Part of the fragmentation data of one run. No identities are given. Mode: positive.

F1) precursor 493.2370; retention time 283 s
mzs = np.array([139.1180,228.1387,263.1980,273.1143,314.1689,455.2657,475.2563,491.2629,491.2888,493.2399])
intensities = np.array([59,88,61,61,66,77,88,75,79,999])

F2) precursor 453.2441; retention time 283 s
mzs = np.array([158.9785,201.0662,225.0413,227.1215,227.1548,377.1938,417.2572,451.2306,451.2647,453.2458])
intensities = np.array([88,85,82,91,82,88,110,154,173,999])

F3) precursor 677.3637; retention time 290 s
mzs = np.array([93.0657,149.0603,163.0760,335.2170,336.2267,337.1017,338.1086,365.1360,366.1376,429.2206])
intensities = np.array([115,103,185,567,200,323,106,999,241,118])

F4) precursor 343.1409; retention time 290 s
mzs = np.array([103.0558,105.0326,106.0353,151.1117,163.0735,164.0772,173.0618,177.1633,233.0827,291.1889])
intensities = np.array([64,564,125,57,999,77,59,57,57,75])

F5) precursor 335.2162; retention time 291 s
mzs = np.array([105.0330,106.0318,149.0579,150.0639,243.2048,280.2371,300.2449,329.1831,333.1960,335.2167])
intensities = np.array([223,288,560,251,216,251,201,216,230,999])

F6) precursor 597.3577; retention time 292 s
mzs = np.array([125.0951,163.0747,195.0368,218.1721,252.1373,319.2281,527.3676,579.3129,595.3293,597.3596])
intensities = np.array([81,113,84,78,78,104,78,107,182,999])

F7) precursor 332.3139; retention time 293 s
mzs = np.array([105.0333,137.0247,149.0592,150.0634,173.1160,243.1985,279.1863,279.2339,330.2516,332.3140])
intensities = np.array([272,41,999,117,65,41,41,79,41,309])

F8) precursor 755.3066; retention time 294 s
mzs = np.array([105.0695,145.0971,149.0633,159.1113,199.1144,455.2138,578.2942,751.4003,753.4320,755.3111])
intensities = np.array([87,112,87,128,100,115,87,97,97,999])

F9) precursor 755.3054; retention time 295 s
mzs = np.array([128.0619,149.0958,194.1162,195.1138,196.1240,323.1226,483.2821,752.3456,753.4059,755.3129])
intensities = np.array([96,99,96,146,132,103,99,106,165,999])

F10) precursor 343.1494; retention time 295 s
mzs = np.array([105.0335,163.0743,193.1258,204.1139,240.2222,251.1030,267.1899,275.2043,300.1417,343.1514])
intensities = np.array([639,999,55,51,76,47,49,47,51,106])

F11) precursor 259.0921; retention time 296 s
mzs = np.array([97.0642,123.0772,137.0975,138.0998,141.0884,153.0462,164.0800,211.2009,218.0137,224.1147])
intensities = np.array([338,563,366,338,535,478,549,999,352,352])

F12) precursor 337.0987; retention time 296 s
mzs = np.array([135.0815,189.1102,211.0952,235.0885,303.1611,319.1821,321.1666,335.1422,335.2210,337.1032])
intensities = np.array([38,34,83,33,34,42,103,37,123,999])

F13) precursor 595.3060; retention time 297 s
mzs = np.array([125.0947,163.0766,277.1771,279.1540,337.1035,365.1425,413.2382,507.3597,593.3197,595.3048])
intensities = np.array([157,119,110,142,154,95,98,98,169,999])

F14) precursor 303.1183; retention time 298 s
mzs = np.array([95.0808,97.0645,123.1168,139.0007,143.1139,157.0765,161.1335,163.0762,209.1924,303.1186])
intensities = np.array([64,113,66,64,66,66,66,172,66,999])

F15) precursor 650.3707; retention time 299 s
mzs = np.array([163.0719,227.1250,333.1993,337.1031,338.1039,365.1301,577.3220,595.3405,596.3430,648.4262])
intensities = np.array([106,100,174,999,380,119,103,174,144,114])

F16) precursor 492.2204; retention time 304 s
mzs = np.array([105.0328,117.0882,147.0796,149.0592,193.0829,289.2210,341.0993,342.1085,343.0994,457.2966])
intensities = np.array([426,126,138,999,142,134,288,126,115,122])

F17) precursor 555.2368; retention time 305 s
mzs = np.array([133.0993,221.1501,227.1272,245.1362,365.1326,495.2150,521.3432,539.3237,553.3026,555.2382])
intensities = np.array([94,85,142,91,94,79,108,91,87,999])

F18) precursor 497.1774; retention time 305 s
mzs = np.array([131.0840,193.1230,211.1073,213.1173,261.1082,295.1849,337.1041,370.1033,465.2307,497.1778])
intensities = np.array([70,63,72,68,193,101,84,68,87,999])

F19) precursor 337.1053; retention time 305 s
mzs = np.array([107.0414,150.0651,163.0755,172.1060,176.1170,246.2341,313.0984,335.1855,335.2170,337.1026])
intensities = np.array([32,30,40,34,30,35,30,50,135,999])

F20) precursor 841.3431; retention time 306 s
mzs = np.array([119.0859,156.0914,235.1494,279.1746,339.1923,422.2031,837.3946,838.4392,838.5222,841.3443])
intensities = np.array([156,124,146,171,153,124,149,124,128,999])

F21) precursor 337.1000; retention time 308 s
mzs = np.array([122.8589,136.1233,155.1068,257.9731,261.0831,261.1795,292.1565,335.1786,335.2169,337.1032])
intensities = np.array([30,35,60,32,30,30,34,34,130,999])

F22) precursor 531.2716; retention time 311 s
mzs = np.array([119.0847,132.0964,201.0913,235.1506,263.1256,264.1305,339.2248,401.2158,411.1851,531.2795])
intensities = np.array([999,150,111,111,232,118,128,111,125,218])

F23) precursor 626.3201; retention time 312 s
mzs = np.array([185.1342,227.1352,229.0764,261.1011,283.1581,329.1818,365.1629,437.2210,623.3918,626.3217])
intensities = np.array([261,280,252,252,299,261,252,252,402,999])

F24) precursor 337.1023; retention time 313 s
mzs = np.array([115.0773,139.0735,161.0181,165.0887,194.1135,211.1467,228.0998,335.1795,335.2177,337.1031])
intensities = np.array([34,37,35,50,40,34,37,50,409,999])

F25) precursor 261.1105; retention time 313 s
mzs = np.array([125.0970,131.0704,181.0535,198.0108,215.0240,218.9924,229.0857,243.1477,259.0977,261.1096])
intensities = np.array([49,47,47,50,45,47,52,47,103,999])

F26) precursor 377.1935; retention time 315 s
mzs = np.array([105.0327,106.0380,121.1002,135.1155,177.0910,178.0929,183.1013,193.1591,201.1118,377.1956])
intensities = np.array([204,56,34,37,301,34,41,31,58,999])

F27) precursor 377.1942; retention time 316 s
mzs = np.array([105.0327,106.0359,177.0906,178.0924,183.0993,183.1648,228.0816,255.1588,344.2271,377.1963])
intensities = np.array([120,70,511,62,89,39,40,70,39,999])

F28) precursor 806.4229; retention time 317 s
mzs = np.array([177.0890,201.1105,231.0545,395.1998,396.2027,409.2223,417.1867,417.2596,418.1932,643.4024])
intensities = np.array([116,63,60,157,99,67,999,63,155,65])

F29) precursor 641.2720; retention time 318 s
mzs = np.array([149.0934,331.1846,335.2088,337.1024,397.1984,405.2146,561.3002,605.3972,639.3368,641.2767])
intensities = np.array([97,97,144,120,94,90,107,94,220,999])

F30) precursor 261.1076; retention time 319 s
mzs = np.array([113.0601,123.0794,140.0905,151.1094,172.1687,189.1377,225.1427,225.1845,259.0985,261.1091])
intensities = np.array([71,68,65,68,79,65,68,79,130,999])

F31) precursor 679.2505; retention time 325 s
mzs = np.array([119.0847,143.1043,337.1035,337.1553,338.1079,365.1346,365.1871,366.1371,367.1358,475.2949])
intensities = np.array([34,36,448,29,95,999,47,155,49,29])

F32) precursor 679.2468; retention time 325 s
mzs = np.array([337.1031,338.1044,339.1084,363.1799,365.1347,366.1379,367.1373,559.2578,676.4161,677.3875])
intensities = np.array([556,128,57,35,999,189,69,29,29,53])

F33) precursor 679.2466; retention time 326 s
mzs = np.array([247.1363,337.1024,338.1037,350.1745,365.1336,366.1372,367.1415,512.2416,676.4077,677.3582])
intensities = np.array([33,655,94,32,999,241,48,30,41,31])

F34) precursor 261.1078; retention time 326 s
mzs = np.array([105.0717,108.0929,125.0945,139.0732,143.1066,197.1179,210.0702,225.1850,259.0917,261.1087])
intensities = np.array([67,79,103,82,67,70,94,105,94,999])

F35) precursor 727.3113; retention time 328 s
mzs = np.array([145.1033,181.1213,285.1945,337.0997,411.2439,531.2523,689.4053,723.4217,725.3751,727.3099])
intensities = np.array([167,110,110,156,122,114,110,152,122,999])

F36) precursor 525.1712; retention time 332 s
mzs = np.array([143.1045,329.2501,360.2717,365.1377,439.2214,489.3613,491.3718,509.3799,523.3191,525.1731])
intensities = np.array([88,67,59,81,59,64,71,64,140,999])

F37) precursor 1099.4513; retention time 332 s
mzs = np.array([181.1045,229.1037,477.2646,619.2805,739.3270,799.3430,859.3690,919.3880,921.4028,1099.4552])
intensities = np.array([173,132,140,136,205,148,253,169,128,999])

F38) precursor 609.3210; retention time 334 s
mzs = np.array([105.0331,137.0947,203.1437,227.1668,246.1407,471.3593,485.2686,607.3019,607.3512,609.3248])
intensities = np.array([87,132,87,167,171,94,90,139,87,999])

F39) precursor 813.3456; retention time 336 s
mzs = np.array([93.0705,105.0718,157.0990,181.0929,196.1212,312.2035,337.1049,513.2473,811.4776,813.3500])
intensities = np.array([98,109,98,70,88,82,98,82,75,999])

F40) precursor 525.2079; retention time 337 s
mzs = np.array([95.0517,99.0470,337.1118,365.1330,366.1351,484.2748,491.2871,507.3266,523.3687,525.2089])
intensities = np.array([82,82,85,189,85,79,116,152,93,999])

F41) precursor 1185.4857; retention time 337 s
mzs = np.array([163.1085,205.0992,585.2671,826.3754,885.4014,945.4088,1005.4447,1065.4469,1066.4382,1185.4960])
intensities = np.array([192,188,156,213,246,237,180,233,160,999])

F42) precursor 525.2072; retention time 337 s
mzs = np.array([165.0910,169.1223,175.1186,363.2509,365.1324,409.1142,473.3631,509.3340,523.3278,525.2076])
intensities = np.array([38,35,38,40,120,48,46,38,49,999])

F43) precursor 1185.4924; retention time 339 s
mzs = np.array([147.0773,233.1350,503.2758,765.3304,945.4036,1065.4636,1066.4384,1126.4585,1181.5703,1185.4900])
intensities = np.array([118,115,121,115,177,187,124,167,151,999])

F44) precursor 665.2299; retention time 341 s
mzs = np.array([149.0552,159.0938,337.1046,338.1146,351.1186,352.1211,353.0760,365.1441,372.8970,663.3256])
intensities = np.array([111,111,496,132,999,210,125,193,185,161])

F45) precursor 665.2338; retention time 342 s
mzs = np.array([133.0903,311.1773,337.1053,338.1110,351.1206,352.1214,353.1251,613.2156,662.3953,663.4092])
intensities = np.array([65,65,999,141,936,267,83,63,92,115])

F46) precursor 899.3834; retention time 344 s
mzs = np.array([133.0971,167.0859,233.1022,235.1434,337.2129,539.2540,625.7643,659.3040,840.3485,899.3907])
intensities = np.array([135,87,84,129,87,93,90,150,87,999])

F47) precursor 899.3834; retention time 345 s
mzs = np.array([143.0838,181.0960,206.1027,278.2005,398.2528,441.0100,555.3057,695.0717,818.3883,899.3959])
intensities = np.array([118,110,121,114,110,106,121,106,129,999])

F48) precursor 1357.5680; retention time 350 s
mzs = np.array([495.2887,1057.4578,1177.5105,1178.4811,1237.5320,1238.5233,1297.5449,1299.5535,1300.5801,1357.5757])
intensities = np.array([208,171,362,187,233,208,558,196,162,999])

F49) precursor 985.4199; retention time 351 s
mzs = np.array([131.0878,183.1219,261.1718,321.2208,363.2299,671.4473,672.4608,904.4136,981.5716,985.4248])
intensities = np.array([119,142,125,188,125,132,171,122,142,999])

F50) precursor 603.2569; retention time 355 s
mzs = np.array([105.0313,163.0736,227.1289,261.1091,262.1159,365.1339,366.1356,444.2857,569.3405,571.3354])
intensities = np.array([206,105,163,999,206,794,227,97,137,119])

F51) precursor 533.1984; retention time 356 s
mzs = np.array([105.0330,163.0750,362.1275,363.1306,399.1134,503.1384,504.1381,521.1472,522.1431,531.3684])
intensities = np.array([139,175,999,140,47,331,112,65,42,92])

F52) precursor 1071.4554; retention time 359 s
mzs = np.array([131.0845,197.1276,205.1006,234.1302,275.1847,390.2574,711.3365,891.4067,1067.5101,1071.4601])
intensities = np.array([116,113,157,128,125,103,138,106,125,999])

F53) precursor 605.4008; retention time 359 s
mzs = np.array([133.0853,251.1250,261.1110,267.1561,337.1021,338.1063,365.1344,366.1369,603.4107,605.4062])
intensities = np.array([112,98,205,138,359,154,999,303,207,617])

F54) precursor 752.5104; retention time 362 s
mzs = np.array([119.0829,147.0796,187.0898,199.1173,209.0774,247.0866,295.1955,604.2632,735.5028,752.5163])
intensities = np.array([89,89,97,97,89,93,105,135,124,999])

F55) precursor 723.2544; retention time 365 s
mzs = np.array([163.0729,275.0858,317.1217,381.1089,382.1111,383.1076])
intensities = np.array([23,34,27,999,318,117])

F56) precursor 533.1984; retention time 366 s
mzs = np.array([105.0326,163.0750,362.1267,363.1284,364.1265,381.0995,399.1110,503.1368,504.1403,521.1433])
intensities = np.array([127,253,999,154,36,134,164,197,80,66])

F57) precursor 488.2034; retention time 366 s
mzs = np.array([105.0325,177.0896,226.0824,257.0681,275.0777,317.1319,318.1327,319.1205,385.1149,457.1733])
intensities = np.array([132,130,48,81,120,999,106,46,89,218])

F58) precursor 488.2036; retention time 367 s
mzs = np.array([105.0333,163.0742,177.0894,226.0851,257.0679,275.0788,317.1311,318.1348,379.1080,457.1736])
intensities = np.array([97,63,60,119,60,86,999,106,60,255])

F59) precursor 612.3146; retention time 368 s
mzs = np.array([105.0334,111.0447,163.0761,177.0902,178.0938,273.1677,377.1941,378.1994,401.2169,473.2762])
intensities = np.array([493,308,201,999,231,537,633,208,567,231])

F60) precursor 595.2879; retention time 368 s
mzs = np.array([105.0326,111.0437,163.0727,177.0900,201.1131,273.1684,377.1920,401.2131,473.2681,577.3043])
intensities = np.array([533,135,178,999,144,500,697,742,139,154])

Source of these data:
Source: Homo sapiens
Mass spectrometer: maXis
Preparation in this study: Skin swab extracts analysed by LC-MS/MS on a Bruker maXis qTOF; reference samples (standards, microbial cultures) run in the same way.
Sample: material: skin swab
Study: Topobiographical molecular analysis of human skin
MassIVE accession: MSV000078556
